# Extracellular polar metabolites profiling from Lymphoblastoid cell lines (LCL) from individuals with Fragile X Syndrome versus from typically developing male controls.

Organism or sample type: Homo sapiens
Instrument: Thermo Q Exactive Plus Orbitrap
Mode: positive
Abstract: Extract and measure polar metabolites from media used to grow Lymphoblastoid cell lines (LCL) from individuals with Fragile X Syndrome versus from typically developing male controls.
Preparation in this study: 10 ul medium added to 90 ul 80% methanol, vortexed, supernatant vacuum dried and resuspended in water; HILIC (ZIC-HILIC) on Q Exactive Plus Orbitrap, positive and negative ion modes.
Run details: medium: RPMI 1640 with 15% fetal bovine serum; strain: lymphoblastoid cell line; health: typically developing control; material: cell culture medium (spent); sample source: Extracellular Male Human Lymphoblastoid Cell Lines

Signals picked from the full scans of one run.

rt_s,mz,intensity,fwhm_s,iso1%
725,289.980,2.5e4,12,-
726,214.981,4.5e4,35,-
726,130.164,4.0e4,29,-
726,358.233,3.9e4,19,-
726,139.018,3.3e4,67,-
726,157.170,3.3e4,15,-
726,87.044,3.1e4,34,-
726,120.066,3.0e4,16,-
726,166.097,2.9e4,35,-
726,215.157,2.6e4,16,-
728,203.006,2.7e5,44,-
728,300.983,3.4e4,28,-
728,100.025,3.3e4,79,-
728,244.902,3.1e4,26,-
728,134.060,2.5e4,18,-
729,181.031,1.0e5,38,-
729,912.665,6.5e4,9,-
729,143.048,3.5e4,57,-
729,285.200,3.3e4,38,-
729,322.258,2.2e4,12,-
729,125.020,1.9e4,12,-
731,122.006,1.2e5,42,-
731,180.102,3.9e4,41,-
731,180.138,3.1e4,42,-
731,260.997,3.1e4,39,-
731,178.086,3.0e4,34,-
731,169.097,2.9e4,18,-
732,128.954,3.6e5,39,-
732,164.120,3.3e4,39,-
732,126.077,2.9e4,32,-
732,198.112,2.6e4,25,-
734,201.972,1.3e5,38,21
734,186.944,9.1e4,35,-
734,120.972,8.3e4,35,-
734,79.022,3.3e4,54,-
734,183.028,3.0e4,20,-
734,258.939,2.9e4,26,-
734,84.056,2.6e4,13,-
734,219.989,2.6e4,12,-
734,168.102,2.3e4,9,-
734,132.166,2.3e4,29,-
734,107.061,2.2e4,9,-
735,144.927,5.1e4,38,-
735,170.081,4.2e4,50,-
735,133.101,2.5e4,13,-
737,205.086,3.2e4,34,-
737,108.056,2.9e4,45,-
737,226.936,2.9e4,26,-
737,190.097,2.9e4,29,-
737,206.139,2.4e4,10,-
738,124.041,3.2e5,39,-
738,74.095,8.5e4,20,-
738,708.509,5.2e4,80,-
738,519.370,3.4e4,38,-
738,186.112,3.0e4,35,-
738,252.144,2.9e4,57,-
738,175.131,2.5e4,16,-
738,113.103,2.4e4,10,-
738,184.170,2.2e4,16,-
740,325.160,1.5e5,16,-
740,237.954,4.2e4,51,-
740,114.105,2.9e4,20,-
740,160.152,2.1e4,28,-
741,161.079,1.0e5,45,-
741,108.081,3.2e4,42,-
741,206.190,2.5e4,19,-
741,121.076,2.3e4,41,-
743,132.077,6.5e4,12,-
743,230.102,3.4e4,29,-
743,162.112,2.7e4,20,-
743,160.097,2.5e4,35,-
743,149.096,2.1e4,15,-
744,487.213,7.5e4,18,-
744,306.217,3.4e4,39,-
744,164.107,3.1e4,26,-
744,124.059,2.4e4,7,-
745,249.067,1.0e5,29,-
745,168.069,8.6e4,23,-
745,347.142,4.2e4,15,-
745,142.052,3.2e4,29,-
745,188.129,3.0e4,45,-
745,179.126,2.5e4,7,-
747,89.108,5.8e4,67,-
747,88.073,4.6e4,48,-
747,154.123,3.8e4,67,-
747,190.050,3.4e4,15,-
747,185.165,3.1e4,10,-
747,212.212,3.1e4,20,-
747,123.092,2.9e4,18,-
747,202.107,2.7e4,56,-
747,198.123,2.6e4,20,-
747,260.071,2.4e4,15,-
748,147.106,1.4e5,16,-
748,84.078,5.0e4,15,-
748,152.082,4.4e4,36,-
748,130.154,4.3e4,57,-
748,387.017,3.6e4,20,-
748,215.175,3.3e4,12,-
748,140.071,3.1e4,10,-
748,166.097,2.9e4,6,-
748,138.102,2.4e4,19,-
750,189.134,2.1e5,17,-
750,289.041,8.6e4,29,-
750,147.104,8.1e4,10,-
750,84.012,3.8e4,7,-
750,207.050,3.6e4,6,-
750,167.107,3.4e4,57,-
750,83.015,3.2e4,53,-
751,250.051,1.4e5,28,-
751,212.106,6.8e4,26,-
751,377.161,6.7e4,20,-
751,255.097,5.4e4,29,-
751,338.171,3.8e4,16,-
751,322.991,3.5e4,26,-
751,152.107,3.4e4,47,-
751,153.091,3.2e4,32,-
751,147.065,2.9e4,73,-
753,358.200,3.3e5,16,-
753,315.187,2.5e5,16,20
753,192.106,1.0e5,20,-
753,173.128,9.7e4,19,-
753,349.138,8.8e4,15,-
753,505.256,6.5e4,15,-
753,101.116,4.0e4,73,-
753,213.094,3.6e4,9,-
753,178.086,3.2e4,13,-
753,117.066,3.1e4,45,-
754,210.108,2.6e5,25,-
754,94.066,1.5e5,26,-
754,244.097,1.0e5,106,-
754,359.163,1.0e5,19,-
754,435.146,9.6e4,19,-
754,368.221,8.7e4,19,-
754,311.035,8.2e4,28,-
754,350.135,6.1e4,12,-
754,247.184,5.7e4,15,-
754,204.134,4.8e4,12,-
754,351.133,3.5e4,7,-
754,88.095,2.8e4,50,-
756,148.110,2.6e5,16,-
756,337.169,1.9e5,17,-
756,112.076,1.8e5,20,-
756,101.108,1.7e5,16,-
756,413.164,1.0e5,16,-
756,457.127,7.1e4,16,-
756,131.083,7.0e4,19,-
756,214.099,5.4e4,42,-
756,371.119,5.0e4,17,-
756,186.112,3.5e4,16,-
756,339.167,3.3e4,13,-
756,150.027,3.1e4,47,-
756,234.185,2.9e4,28,-
756,108.057,2.9e4,13,-
757,130.081,1.8e5,15,-
757,130.091,1.6e5,15,-
757,82.066,1.1e5,26,-
757,251.135,1.1e5,26,-
757,130.080,7.7e4,16,-
757,185.069,7.0e4,13,-
757,289.053,6.7e4,23,-
757,85.078,6.5e4,16,-
757,245.056,5.3e4,17,-
757,85.065,5.3e4,19,-
757,293.218,4.8e4,12,-
757,483.275,4.4e4,12,-
757,246.054,3.2e4,9,-
757,686.199,3.1e4,9,-
757,130.134,3.0e4,9,-
757,137.107,3.0e4,89,-
757,141.113,2.6e4,15,-
759,209.074,2.3e5,29,-
759,267.059,9.2e4,29,-
759,244.059,7.9e4,22,-
759,174.124,5.7e4,16,-
759,359.203,5.4e4,16,-
759,317.185,5.0e4,12,-
759,268.099,4.9e4,20,-
759,365.105,4.9e4,26,-
759,170.081,3.9e4,28,-
759,235.080,3.3e4,31,-
759,182.117,2.8e4,23,-
759,192.175,2.6e4,12,-
759,211.109,2.6e4,10,-
760,86.097,3.9e5,31,6
760,246.181,3.9e5,16,-
760,231.069,8.2e4,32,-
760,168.123,5.7e4,28,-
760,760.218,3.8e4,79,-
760,485.289,3.3e4,17,-
760,399.156,3.0e4,9,-
761,70.066,4.5e5,16,-
761,128.071,2.7e5,59,-
761,168.065,4.4e4,141,-
761,211.072,3.6e4,26,-
763,147.108,9.4e4,6,-
763,272.258,4.0e4,69,-
763,313.175,3.5e4,7,-
763,154.097,3.5e4,15,-
763,167.118,3.1e4,15,-
763,131.156,3.0e4,64,-
764,156.149,3.9e4,69,-
764,180.138,2.9e4,19,-
764,262.906,2.3e4,9,-
766,201.972,7.0e4,16,-
766,220.133,4.7e4,85,-
766,103.087,3.3e4,22,-
766,240.142,3.0e4,12,-
767,186.944,5.0e4,15,-
767,220.169,2.8e4,16,-
769,214.981,3.5e4,10,-
769,237.954,3.0e4,6,-
769,125.045,2.7e4,13,-
769,232.169,2.7e4,13,-
769,121.076,2.5e4,13,-
770,223.954,4.7e4,16,-
770,161.096,4.3e4,163,-
770,186.912,3.4e4,9,-
772,70.066,4.5e5,6,-
772,343.193,4.6e4,7,-
772,130.154,4.5e4,19,-
772,100.040,4.1e4,16,-
772,164.107,3.4e4,9,-
772,123.081,3.3e4,7,-
773,339.041,4.7e4,10,-
773,140.071,3.9e4,16,-
773,195.138,3.8e4,54,-
773,192.138,3.4e4,15,-
773,236.957,3.3e4,12,-
775,144.982,4.1e5,6,-
775,146.980,1.3e5,7,-
775,317.059,8.8e4,14,-
775,317.047,7.8e4,13,-
775,113.060,5.6e4,49,-
775,295.065,5.1e4,35,-
775,241.065,4.7e4,9,-
775,183.149,4.3e4,26,-
775,259.075,3.6e4,17,-
775,108.058,3.5e4,17,-
775,185.165,3.5e4,22,-
775,205.086,3.4e4,17,-
776,277.073,6.1e4,12,-
776,759.219,5.1e4,17,-
776,83.086,4.9e4,73,-
776,91.095,3.4e4,23,-
776,150.055,3.4e4,14,-
777,175.043,1.3e5,13,-
777,131.129,7.8e4,9,-
777,107.071,4.8e4,22,-
777,164.120,4.6e4,43,-
777,137.071,4.6e4,71,-
777,157.994,4.4e4,86,-
777,141.113,4.0e4,12,-
777,139.018,3.4e4,42,-
779,415.176,8.1e4,10,-
779,239.116,6.6e4,30,-
779,114.105,3.7e4,13,-
779,124.038,3.6e4,54,-
779,286.237,3.3e4,28,-
780,175.108,4.7e5,16,-
780,175.090,1.4e5,13,-
780,235.056,6.8e4,29,-
780,314.268,4.6e4,130,-
780,79.022,4.2e4,13,-
780,273.062,3.8e4,13,-
780,251.185,3.0e4,13,-
780,265.112,2.9e4,7,-
782,157.108,4.3e5,26,-
782,175.103,2.4e5,14,-
782,387.210,1.8e5,25,-
782,106.087,4.8e4,73,-
782,198.098,4.3e4,17,-
783,371.199,3.8e5,23,22
783,393.194,2.4e5,26,-
783,175.134,2.3e5,10,-
783,405.150,2.2e5,25,-
783,213.074,1.3e5,29,-
783,406.147,1.1e5,19,-
783,545.325,1.1e5,16,-
783,231.038,9.2e4,27,-
783,579.261,7.7e4,12,-
783,168.043,5.4e4,30,-
783,368.195,5.3e4,13,-
783,394.183,5.1e4,20,-
783,169.133,5.0e4,64,-
783,126.078,4.5e4,26,-
783,153.091,3.9e4,25,-
785,272.065,8.4e4,26,-
785,201.134,7.1e4,10,-
785,491.171,5.8e4,23,-
785,524.345,5.6e4,12,-
785,174.131,5.6e4,48,-
785,708.509,5.2e4,41,-
785,567.307,5.0e4,20,-
785,73.063,4.6e4,19,-
785,601.243,3.9e4,10,-
785,162.076,3.4e4,9,-
786,168.068,8.9e4,10,-
786,469.175,6.0e4,12,-
787,238.114,4.4e5,30,-
787,114.103,3.0e5,20,-
787,393.181,2.0e5,25,-
787,719.429,1.1e5,13,-
787,567.291,7.6e4,6,-
787,240.112,6.7e4,25,-
787,74.024,6.5e4,22,-
787,235.098,5.6e4,10,-
787,129.139,5.6e4,7,-
787,373.197,4.7e4,22,-
787,96.056,2.9e4,22,-
789,220.112,4.4e5,19,-
789,523.341,2.0e5,13,-
789,545.309,1.7e5,10,-
789,407.145,1.0e5,16,-
789,98.060,1.0e5,32,-
789,175.085,7.9e4,19,-
789,220.106,7.7e4,17,-
789,175.080,5.3e4,16,-
789,135.080,5.2e4,22,-
789,87.079,5.2e4,19,-
789,100.040,4.4e4,10,-
789,71.050,4.1e4,16,-
789,83.050,3.8e4,12,-
790,179.090,3.0e5,32,-
790,131.129,1.9e5,55,-
790,180.074,1.3e5,26,-
790,175.140,1.1e5,14,-
790,175.148,9.2e4,23,-
790,427.132,8.1e4,26,-
790,252.144,5.1e4,20,-
790,165.102,4.4e4,31,-
792,175.143,2.5e5,7,-
792,175.095,1.9e5,9,-
792,175.192,1.6e5,27,-
792,428.130,5.5e4,25,-
793,175.138,2.0e5,14,-
793,94.045,8.7e4,12,-
793,253.020,5.7e4,39,-
793,415.176,5.0e4,12,-
793,295.078,2.8e4,16,-
795,97.084,7.2e4,20,-
795,531.350,5.2e4,156,-
795,273.062,4.9e4,13,-
795,658.237,3.8e4,48,-
796,237.081,1.6e5,38,-
796,279.101,3.5e4,20,-
798,277.073,5.4e4,25,-
798,259.062,5.4e4,10,-
798,396.227,4.7e4,20,-
799,74.095,1.2e5,16,-
799,145.108,1.1e5,63,-
799,317.047,7.4e4,19,-
799,130.154,5.0e4,54,-
799,185.165,3.6e4,77,-
801,241.064,6.9e4,19,-
801,153.091,4.5e4,15,-
801,339.041,4.0e4,13,-
802,339.029,4.0e4,10,-
802,154.123,3.7e4,20,-
802,137.107,3.6e4,20,-
802,136.112,3.1e4,10,-
805,213.148,2.6e4,23,-
805,104.037,2.4e4,18,-
806,129.113,4.8e4,32,-
806,686.200,3.4e4,32,-
806,148.060,3.0e4,12,-
806,168.102,2.8e4,22,-
806,197.153,2.8e4,28,-
806,84.064,2.5e4,12,-
808,128.101,4.8e4,20,-
809,322.258,3.3e4,10,-
809,313.175,3.1e4,20,-
809,108.057,2.7e4,23,-
809,222.966,2.6e4,19,-
809,166.123,2.5e4,18,-
809,185.117,2.3e4,10,-
811,139.123,4.4e5,9,-
811,105.111,4.6e4,63,-
811,842.640,3.5e4,9,-
811,199.996,3.3e4,16,-
811,120.102,3.1e4,12,-
811,114.105,2.6e4,28,-
811,163.098,2.5e4,9,-
812,366.139,5.7e4,66,-
812,144.113,4.8e4,20,-
812,168.138,4.0e4,36,-
812,232.169,3.0e4,28,-
812,185.128,2.4e4,7,-
812,140.037,2.3e4,9,-
814,842.440,3.8e4,12,-
814,285.200,3.4e4,19,-
814,158.081,3.2e4,13,-
814,133.101,3.1e4,18,-
814,186.196,3.1e4,10,-
815,105.034,4.0e4,44,-
815,211.116,3.7e4,9,-
815,268.176,2.5e4,9,-
817,241.952,2.5e4,10,-
818,206.154,3.0e4,15,-
821,215.158,2.6e4,20,-
821,137.025,2.2e4,15,-
